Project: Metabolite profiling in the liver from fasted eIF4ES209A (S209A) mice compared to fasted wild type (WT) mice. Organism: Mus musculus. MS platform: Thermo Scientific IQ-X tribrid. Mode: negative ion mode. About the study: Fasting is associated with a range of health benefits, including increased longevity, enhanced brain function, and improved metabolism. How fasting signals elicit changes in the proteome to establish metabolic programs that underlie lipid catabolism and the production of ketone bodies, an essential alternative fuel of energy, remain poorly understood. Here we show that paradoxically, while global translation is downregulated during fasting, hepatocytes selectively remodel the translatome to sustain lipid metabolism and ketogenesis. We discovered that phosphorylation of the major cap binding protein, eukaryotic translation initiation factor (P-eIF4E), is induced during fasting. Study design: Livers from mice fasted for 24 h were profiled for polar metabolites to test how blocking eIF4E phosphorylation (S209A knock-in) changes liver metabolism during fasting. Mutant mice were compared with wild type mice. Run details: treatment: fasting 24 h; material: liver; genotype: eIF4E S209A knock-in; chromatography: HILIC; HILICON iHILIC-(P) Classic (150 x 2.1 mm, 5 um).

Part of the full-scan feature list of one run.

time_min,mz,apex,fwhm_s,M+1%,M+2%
1.93,160.044,7.1e5,6,7,-
1.93,540.331,5.2e5,10,44,-
1.93,989.657,4.7e5,9,51,16
1.93,918.584,4.1e5,10,44,14
1.93,194.049,4.0e5,7,10,-
1.93,464.278,3.7e5,9,29,-
1.93,185.082,3.2e5,6,-,-
1.93,125.001,2.6e5,13,-,-
1.96,300.158,2.0e6,9,31,-
1.96,101.061,1.7e6,7,5,-
1.96,114.936,8.8e5,26,-,-
1.96,199.769,7.2e5,9,32,-
1.96,601.323,7.1e5,9,37,7
1.96,554.310,6.6e5,9,27,-
1.96,74.025,6.4e5,10,-,-
1.96,407.221,3.9e5,9,20,-
1.98,130.931,1.6e6,25,-,-
1.98,132.929,7.1e5,26,-,-
1.98,116.935,3.9e5,25,-,-
1.98,347.223,3.3e5,9,23,-
2.01,261.134,7.7e6,7,13,2
2.01,192.067,2.7e6,7,10,-
2.01,379.213,4.1e5,10,21,-
2.03,126.936,4.2e6,6,2,66
2.03,82.946,2.0e6,6,-,-
2.03,84.943,1.4e6,6,-,-
2.03,257.176,7.1e5,7,15,-
2.03,128.084,7.0e5,7,-,-
2.03,86.940,2.5e5,6,-,-
2.06,117.056,1.2e7,6,6,1
2.06,156.067,1.5e6,7,7,-
2.06,124.991,9.3e5,6,-,-
2.06,91.022,7.5e5,10,-,-
2.06,71.050,2.8e5,6,-,-
2.08,190.054,7.5e5,6,-,-
2.08,277.123,4.6e5,7,-,-
2.10,159.103,3.9e6,6,8,-
2.10,121.030,1.4e6,6,7,-
2.10,194.013,9.4e5,13,5,5
2.10,175.018,7.0e5,7,-,-
2.10,293.150,6.5e5,9,31,-
2.10,251.129,4.0e5,6,-,-
2.10,587.308,3.4e5,9,32,-
2.10,195.098,3.2e5,7,31,-
2.10,250.158,3.2e5,12,36,-
2.10,501.322,3.1e5,12,34,-
2.10,216.124,2.5e5,7,-,-
2.13,178.051,1.5e7,6,10,-
2.13,407.280,1.4e6,9,26,4
2.13,210.008,1.0e6,6,-,-
2.13,182.013,7.7e5,6,-,-
2.13,134.061,7.7e5,6,-,-
2.13,201.095,4.0e5,6,22,-
2.13,403.198,3.8e5,6,20,-
2.13,101.024,3.1e5,6,-,-
2.15,99.009,3.3e6,6,4,-
2.15,247.119,1.6e6,4,11,-
2.15,131.035,8.2e5,9,-,-
2.15,286.142,4.7e5,4,-,-
2.15,188.093,4.5e5,6,8,-
2.15,295.609,4.5e5,6,28,-
2.15,530.279,4.3e5,6,31,-
2.15,201.113,3.6e5,6,-,-
2.15,255.160,3.3e5,6,-,-
2.15,127.077,3.1e5,6,-,-
2.15,152.535,2.5e5,7,13,-
2.18,144.067,6.9e6,6,6,-
2.18,74.025,9.8e5,6,-,-
2.18,87.045,6.6e5,20,-,-
2.18,302.143,6.0e5,6,23,5
2.18,243.160,5.3e5,6,-,-
2.18,176.039,5.0e5,6,-,-
2.18,452.278,3.8e5,6,27,-
2.18,224.166,3.6e5,6,-,-
2.18,121.076,3.1e5,4,-,-
2.18,245.093,2.6e5,4,-,-
2.20,180.034,4.8e5,18,-,-
2.20,381.228,3.2e5,6,21,-
2.20,762.508,2.5e5,6,40,22
2.30,296.617,7.9e5,14,30,-
2.30,133.992,3.7e5,12,3,4
2.33,146.908,6.8e5,9,2,43
2.40,212.002,2.0e6,9,8,4
2.48,121.041,8.5e6,11,0,-
2.48,122.044,5.9e5,11,3,-
2.51,134.047,8.3e5,17,5,-
2.58,142.051,5.2e5,12,6,-
2.61,204.034,3.9e5,12,-,-
2.61,110.976,3.3e5,5,-,-
2.63,103.040,1.2e7,9,5,1
2.68,113.036,2.9e5,8,5,2
2.71,82.954,4.3e5,8,-,-
2.74,87.009,2.3e6,8,3,1
2.74,163.018,1.1e6,12,4,4
2.74,115.040,6.8e5,9,5,-
2.74,136.007,4.0e5,12,3,4
2.76,87.009,2.1e6,9,4,1
2.81,248.079,7.1e5,11,11,-
2.84,134.047,3.0e6,11,5,-
2.84,283.083,9.5e5,11,14,2
